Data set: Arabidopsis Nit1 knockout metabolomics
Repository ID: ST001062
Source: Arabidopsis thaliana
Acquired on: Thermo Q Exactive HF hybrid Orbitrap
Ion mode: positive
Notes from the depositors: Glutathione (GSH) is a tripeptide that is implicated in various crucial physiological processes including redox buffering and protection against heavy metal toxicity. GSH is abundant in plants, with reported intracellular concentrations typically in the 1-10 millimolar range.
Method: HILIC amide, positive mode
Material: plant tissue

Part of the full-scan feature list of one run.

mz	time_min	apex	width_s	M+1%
118.0864	8.28	3.4e6	14	-
252.1083	8.28	2.4e6	7	-
164.0920	8.28	2.2e6	3	-
258.1098	8.28	2.0e6	4	-
261.0910	8.28	1.7e6	2	-
125.0711	8.28	1.7e6	5	-
131.1293	8.28	1.5e6	5	-
176.1050	8.28	1.5e6	2	-
203.1031	8.28	1.4e6	2	-
188.0919	8.28	1.4e6	4	-
215.1504	8.28	1.4e6	2	-
321.1593	8.28	1.4e6	3	15
414.1248	8.28	1.3e6	2	-
177.0396	8.28	1.1e6	3	-
356.1193	8.29	1.6e6	3	-
398.1299	8.29	1.5e6	4	-
289.1220	8.29	1.2e6	3	-
100.0759	8.29	6.8e6	3	-
312.1306	8.29	4.4e6	2	13
381.0799	8.30	8.5e6	8	14
143.0817	8.30	1.3e6	3	-
251.1064	8.31	7.3e6	3	-
254.1139	8.31	4.5e6	2	14
176.0920	8.31	4.2e6	4	-
222.0798	8.31	1.5e6	5	-
361.0706	8.31	1.3e6	2	-
462.1823	8.31	3.4e6	3	21
256.1022	8.31	3.3e6	3	15
238.0924	8.31	2.2e6	3	-
515.2606	8.31	1.9e6	3	37
231.0981	8.31	1.4e6	5	-
279.1191	8.31	1.2e6	4	-
217.0822	8.31	1.1e6	4	-
263.0877	8.32	6.4e6	2	12
342.1400	8.32	2.7e6	2	-
358.1349	8.32	2.7e6	3	16
400.1455	8.32	2.5e6	2	-
99.0442	8.32	2.4e6	4	-
274.0925	8.32	1.6e6	3	-
109.0286	8.32	1.5e6	4	-
580.2087	8.32	1.4e6	2	-
284.0979	8.32	1.3e6	4	-
527.1589	8.32	1.3e6	2	-
152.0378	8.32	1.2e6	3	-
343.1240	8.33	9.0e6	4	16
163.0602	8.33	8.3e6	4	8
289.0922	8.33	6.9e6	4	15
259.0817	8.33	3.5e6	3	16
69.0337	8.33	3.1e6	4	-
307.1028	8.33	2.7e6	4	16
90.0356	8.33	2.2e6	4	-
90.0374	8.33	1.3e6	4	-
534.2036	8.33	1.2e6	2	-
168.0657	8.33	1.1e6	3	-
115.0392	8.33	1.1e6	3	-
100.0758	8.33	6.8e6	2	-
198.0975	8.33	5.4e6	5	6
300.1288	8.33	4.6e6	4	11
234.0976	8.33	2.7e6	5	13
265.1220	8.33	2.4e6	3	-
246.1452	8.33	2.1e6	2	-
726.3820	8.33	1.0e6	2	70
340.1244	8.34	3.5e6	5	12
252.1445	8.34	1.9e6	3	7
388.1819	8.34	1.7e6	6	19
143.1545	8.35	2.0e6	3	-
209.0447	8.35	1.1e6	4	-
144.0657	8.36	7.4e6	4	9
504.1929	8.36	4.8e6	3	19
487.1565	8.36	1.2e6	4	27
148.0792	8.36	5.0e6	3	6
263.1242	8.36	4.3e6	6	13
98.0602	8.36	2.7e6	10	-
174.0876	8.36	2.6e6	5	13
84.0809	8.36	1.2e6	3	-
199.1888	8.36	1.1e6	49	-
130.0865	8.37	1.6e6	3	-
195.0688	8.37	8.1e6	3	9
408.1143	8.37	4.1e6	2	18
429.0434	8.37	1.6e6	3	-
277.1034	8.37	1.5e6	4	-
354.0791	8.37	1.2e6	2	-
550.1994	8.37	1.2e6	2	34
357.1218	8.37	1.1e6	2	-
265.1397	8.37	1.1e6	7	-
85.0286	8.38	6.1e6	2	-
245.1136	8.38	5.0e6	3	9
275.1353	8.38	4.8e6	2	13
128.0707	8.38	2.3e6	3	-
379.1038	8.38	1.6e6	3	-
230.1139	8.38	1.5e6	5	-
395.0778	8.38	1.4e6	2	-
244.1660	8.38	1.3e6	4	9
231.1709	8.38	1.2e6	2	-
175.0716	8.38	1.1e6	3	-
220.0819	8.38	1.1e6	3	-
230.0792	8.38	1.1e6	2	-
231.1818	8.39	2.2e6	3	-
347.1567	8.39	1.8e6	2	-
64.0309	8.39	1.8e6	3	-
228.0539	8.39	1.4e6	3	-
390.1612	8.39	1.4e6	2	-
178.1077	8.39	1.4e6	2	-
257.1267	8.39	1.3e6	2	-
64.0320	8.39	1.1e6	3	-
153.0759	8.39	5.9e6	4	6
284.1166	8.39	3.9e6	6	-
315.1289	8.39	3.1e6	4	10
337.1110	8.39	2.8e6	6	15
184.1085	8.39	2.3e6	3	14
117.0548	8.39	1.8e6	4	-
547.2177	8.39	1.7e6	2	-
353.0850	8.39	1.4e6	5	-
390.0858	8.39	1.3e6	3	-
601.2612	8.39	1.1e6	3	24
462.1071	8.39	1.1e6	2	-
384.1802	8.40	1.2e6	3	-
370.0985	8.40	1.1e6	2	-
150.0764	8.40	1.0e6	4	-
244.1296	8.41	7.8e6	3	11
128.0707	8.41	4.3e6	2	8
730.1680	8.41	1.5e6	3	29
173.0924	8.41	6.2e6	3	13
192.1002	8.41	2.9e6	3	-
381.1983	8.41	1.5e6	2	-
62.0603	8.41	1.2e6	2	-
252.1445	8.42	2.6e6	3	-
213.0848	8.42	1.5e6	3	-
220.1295	8.42	1.1e6	3	-
84.0445	8.43	4.6e6	4	-
192.0868	8.44	3.6e6	2	10
229.0588	8.44	1.1e6	3	-
128.1184	8.44	8.6e6	3	8
146.1421	8.44	7.2e6	2	6
187.1080	8.44	4.1e6	3	-
72.0809	8.44	2.4e6	3	-
278.1171	8.44	2.2e6	2	-
198.1240	8.45	8.5e6	2	10
114.1028	8.45	2.4e6	3	-
330.1399	8.45	1.2e6	9	-
74.0714	8.45	1.2e6	2	-
180.0691	8.46	7.1e6	2	-
256.1031	8.46	1.7e6	2	-
402.2483	8.46	1.8e6	2	-
296.0662	8.47	2.8e6	3	-
144.9202	8.47	1.2e6	2	-
125.0004	8.48	3.1e6	3	-
184.0735	8.48	2.9e6	4	-
280.0927	8.48	2.7e6	3	-
64.7770	8.48	1.6e6	3	-
130.4580	8.48	1.2e6	3	-
98.9845	8.48	1.1e6	4	-
247.0581	8.48	4.3e6	3	-
185.0325	8.48	2.3e6	5	-
169.0585	8.49	4.3e6	5	-
393.1273	8.49	3.3e6	4	-
263.2492	8.49	1.6e6	4	-
253.1203	8.49	1.6e6	3	-
128.2575	8.49	1.6e6	3	-
102.0551	8.51	7.4e6	6	-
135.0814	8.51	6.2e6	4	-
146.5863	8.51	5.5e6	2	-
131.0473	8.51	5.3e6	4	-
144.9221	8.51	3.8e6	4	-
149.2791	8.51	3.5e6	4	-
129.6424	8.51	2.2e6	2	-
130.4595	8.51	2.2e6	2	-
256.9716	8.51	2.0e6	3	-
293.1459	8.51	7.9e6	4	-
147.5694	8.51	5.0e6	2	-
129.0660	8.51	3.4e6	7	-
259.2559	8.51	2.3e6	3	-
131.8803	8.51	1.8e6	4	-
134.0752	8.51	1.8e6	2	-
151.1016	8.51	1.7e6	2	-
171.0766	8.52	8.6e6	4	-
485.1619	8.52	2.8e6	2	-
177.0397	8.52	2.6e6	2	-
316.1875	8.52	1.9e6	2	-
344.0916	8.53	9.2e6	4	18
356.1192	8.53	3.6e6	2	-
149.2812	8.54	1.5e6	5	-
117.0296	8.55	5.7e6	3	-
178.0591	8.55	3.1e6	3	-
353.1167	8.55	2.5e6	2	-
74.0237	8.55	1.7e6	3	-
141.0005	8.55	1.5e6	4	-
278.1173	8.56	8.9e6	3	-
323.1314	8.56	4.8e6	4	-
212.1760	8.56	4.0e6	2	-
230.1866	8.56	2.2e6	2	-
258.2179	8.56	1.6e6	2	-
243.0978	8.56	1.3e6	3	-
266.1238	8.57	7.0e6	6	13
244.1296	8.57	3.2e6	3	-
261.1085	8.57	2.3e6	4	-
83.0605	8.57	2.0e6	3	-
375.0990	8.57	1.8e6	5	-
74.0602	8.57	1.4e6	5	-
235.0929	8.57	1.3e6	2	-
198.0892	8.57	2.0e6	7	-
163.0902	8.57	1.3e6	5	-
280.1395	8.57	1.1e6	3	-
215.0180	8.58	3.4e6	6	-
346.1251	8.58	2.7e6	3	-
256.1296	8.58	2.1e6	4	-
457.1124	8.58	1.6e6	4	-
294.1662	8.58	1.6e6	5	-
172.0719	8.58	1.3e6	4	-
221.1136	8.58	1.2e6	2	-
360.1508	8.59	1.2e6	5	-
293.1348	8.60	2.9e6	7	-
286.2129	8.60	1.8e6	2	-
98.0602	8.60	1.2e6	10	-
152.0918	8.60	1.0e6	4	-
265.1034	8.60	6.6e6	5	13
142.0978	8.60	1.9e6	4	-
230.1140	8.60	1.4e6	4	-
309.1158	8.61	4.7e6	3	-
138.5964	8.61	4.7e6	2	-
184.0736	8.61	2.2e6	12	-
242.1867	8.61	1.7e6	3	-
288.1419	8.61	1.3e6	4	-
156.0770	8.61	1.0e6	3	-
199.0441	8.62	5.0e6	6	-
276.1857	8.62	4.8e6	2	-
175.1192	8.62	2.6e6	4	-
130.0832	8.62	1.3e6	2	-
247.0930	8.62	1.1e6	3	-
150.0762	8.62	5.9e6	4	-
171.0168	8.62	4.6e6	3	-
133.4840	8.62	1.9e6	4	-
365.1060	8.62	1.8e6	6	-
306.1383	8.62	1.7e6	4	-
240.0903	8.62	1.2e6	4	-
70.0289	8.63	6.7e6	3	-
155.0428	8.63	6.5e6	4	-
98.0238	8.63	5.0e6	3	-
131.2066	8.63	2.2e6	2	-
134.9546	8.63	2.0e6	2	-
157.0609	8.63	2.0e6	4	-
328.1174	8.63	1.4e6	2	-
381.0799	8.63	1.1e6	4	-
499.1354	8.64	6.4e6	2	-
360.1400	8.64	1.7e6	3	-
475.1777	8.64	2.5e6	4	-
132.6386	8.64	2.0e6	3	-
268.0853	8.64	1.3e6	2	-
280.1034	8.64	1.1e6	2	-
131.2043	8.65	1.8e6	3	-
134.9570	8.65	1.7e6	3	-
132.6407	8.65	1.4e6	3	-
385.1294	8.66	5.7e6	4	16
163.0714	8.66	2.0e6	2	-
153.0919	8.66	1.4e6	2	-
279.1014	8.67	3.8e6	3	-
85.0285	8.67	2.2e6	3	-
280.1143	8.67	1.4e6	4	-
150.0730	8.67	1.4e6	2	-
105.0740	8.67	1.3e6	3	-
149.0578	8.68	7.3e6	3	-
133.0691	8.68	4.7e6	6	-
131.0341	8.68	4.6e6	2	-
150.2849	8.68	2.5e6	2	-
145.8852	8.68	2.4e6	2	-
293.1169	8.68	2.3e6	3	-
87.0634	8.68	1.7e6	3	-
490.1771	8.68	1.6e6	3	-
147.5675	8.68	2.7e6	2	-
148.5561	8.68	2.6e6	2	-
148.5589	8.68	1.6e6	3	-
147.5648	8.68	1.6e6	4	-
145.8828	8.68	1.5e6	3	-
220.0819	8.69	9.0e6	2	-
218.1139	8.69	4.8e6	4	-
264.1082	8.69	4.3e6	4	-
116.0707	8.69	3.4e6	2	-
425.2035	8.69	2.3e6	4	-
296.1346	8.69	2.0e6	2	-
150.2878	8.69	1.5e6	3	-
323.1938	8.69	1.4e6	3	-
242.1865	8.69	1.3e6	2	-
272.1245	8.69	1.0e6	2	-
180.0868	8.69	5.2e6	8	-
228.1710	8.69	5.2e6	3	-
322.1435	8.69	1.3e6	3	-
144.0657	8.69	1.3e6	2	-
217.1300	8.69	1.2e6	2	-
201.1600	8.70	2.7e6	2	-
368.7342	8.70	2.1e6	3	38
172.1447	8.71	3.9e6	3	-
70.0652	8.71	3.6e6	4	-
115.0868	8.71	3.0e6	4	-
321.1772	8.71	8.7e6	4	14
280.0853	8.71	6.1e6	3	-
130.0976	8.71	1.7e6	4	-
198.0850	8.72	5.9e6	4	-
214.0592	8.72	5.0e6	4	7
114.0551	8.72	2.7e6	4	-
133.0972	8.72	2.2e6	4	-
185.1650	8.72	1.5e6	2	-
98.0602	8.72	1.4e6	7	-
142.0977	8.72	1.2e6	3	-
373.1812	8.72	1.1e6	2	-
158.0927	8.72	1.0e6	3	-
177.1003	8.73	5.2e6	4	-
232.2022	8.73	3.6e6	3	16
100.0758	8.73	8.5e6	15	-
247.1767	8.73	1.2e6	4	-
261.1561	8.74	1.9e6	3	-
315.1013	8.74	1.7e6	3	-
256.1295	8.74	1.4e6	7	-
288.2034	8.74	1.4e6	2	-
224.1131	8.74	1.2e6	3	-
456.1630	8.74	1.1e6	3	-
145.0498	8.74	1.0e6	23	-
171.1494	8.75	8.8e6	3	8
360.1505	8.75	5.8e6	7	-
301.1697	8.75	4.6e6	3	16
337.1610	8.75	3.6e6	4	-
189.1732	8.75	3.1e6	3	-
118.0864	8.75	2.6e6	7	-
275.1717	8.75	1.8e6	3	-
283.1222	8.75	1.7e6	4	-
215.1506	8.75	1.4e6	2	-
250.0924	8.75	1.4e6	6	-
391.1593	8.75	1.1e6	2	-
164.0920	8.76	8.8e6	4	6
202.1666	8.76	4.2e6	3	-
277.1398	8.76	2.3e6	3	-
279.1687	8.76	1.4e6	3	23
88.0758	8.76	6.9e6	16	-
198.0973	8.76	2.2e6	5	-
232.1199	8.76	1.1e6	7	-
244.2023	8.77	1.6e6	3	-
234.0975	8.78	7.5e6	3	8
74.0965	8.78	2.3e6	8	-
291.1192	8.78	2.0e6	3	-
124.0871	8.78	1.8e6	3	-
265.1034	8.78	1.1e6	2	-
333.1772	8.78	1.1e6	2	-
221.1135	8.78	7.6e6	2	-
280.1031	8.78	6.5e6	2	10
246.0611	8.78	3.0e6	4	-
204.1478	8.78	1.8e6	2	-
265.0856	8.78	1.7e6	2	-
365.1059	8.78	1.3e6	3	-
428.0981	8.78	1.2e6	1	-
172.0719	8.78	1.1e6	2	-
353.1557	8.78	1.0e6	3	-
72.0809	8.79	3.4e6	2	-
194.1542	8.79	1.1e6	8	-
130.7184	8.80	3.5e6	1	-
130.7164	8.81	4.7e6	2	-
131.5422	8.81	4.7e6	1	-
129.3127	8.81	4.3e6	4	-
132.9840	8.81	4.2e6	4	-
524.5214	8.82	7.7e6	1	-
131.5444	8.82	2.6e6	3	-
97.0762	8.82	7.2e6	4	-
129.3146	8.82	5.4e6	5	-
615.2417	8.82	5.3e6	3	31
132.9821	8.82	5.2e6	5	-
261.2514	8.83	2.7e6	7	-
73.0636	8.83	1.4e6	6	-
577.4687	8.83	1.4e6	4	-
115.0997	8.83	3.2e6	6	-
297.2278	8.83	3.1e6	6	-
130.3190	8.84	1.1e6	4	-
129.8769	8.85	1.4e6	4	-
333.2725	8.86	7.9e6	3	-
162.0763	8.86	3.6e6	6	-
173.0211	8.86	2.4e6	2	-
263.0335	8.86	1.3e6	2	-
132.3993	8.86	1.2e6	4	-
98.9843	8.86	1.1e6	3	-
248.2083	8.87	1.6e6	7	-
204.1477	8.87	1.5e6	3	-
153.1113	8.87	1.2e6	3	-
88.0758	8.88	5.0e6	2	-
180.0869	8.88	3.2e6	6	-
348.0707	8.90	6.7e6	5	14
151.6255	8.90	2.7e6	4	-
102.1279	8.90	1.1e6	14	-
301.1147	8.92	2.9e6	2	-
287.1354	8.92	1.9e6	6	-
146.1652	8.92	1.6e6	5	-
263.0334	8.92	1.1e6	2	-
336.0963	8.92	1.0e6	2	-
234.1640	8.93	2.3e6	4	-
244.2023	8.93	1.8e6	3	-
277.1873	8.93	2.4e6	5	-
183.0865	8.93	1.1e6	3	-
471.1044	8.94	7.0e6	3	19
289.1511	8.94	4.2e6	6	-
161.1398	8.94	1.9e6	3	-
286.1137	8.95	5.1e6	3	9
219.1707	8.95	4.3e6	4	-
337.1246	8.95	1.9e6	4	-
118.0865	8.96	2.3e6	7	8
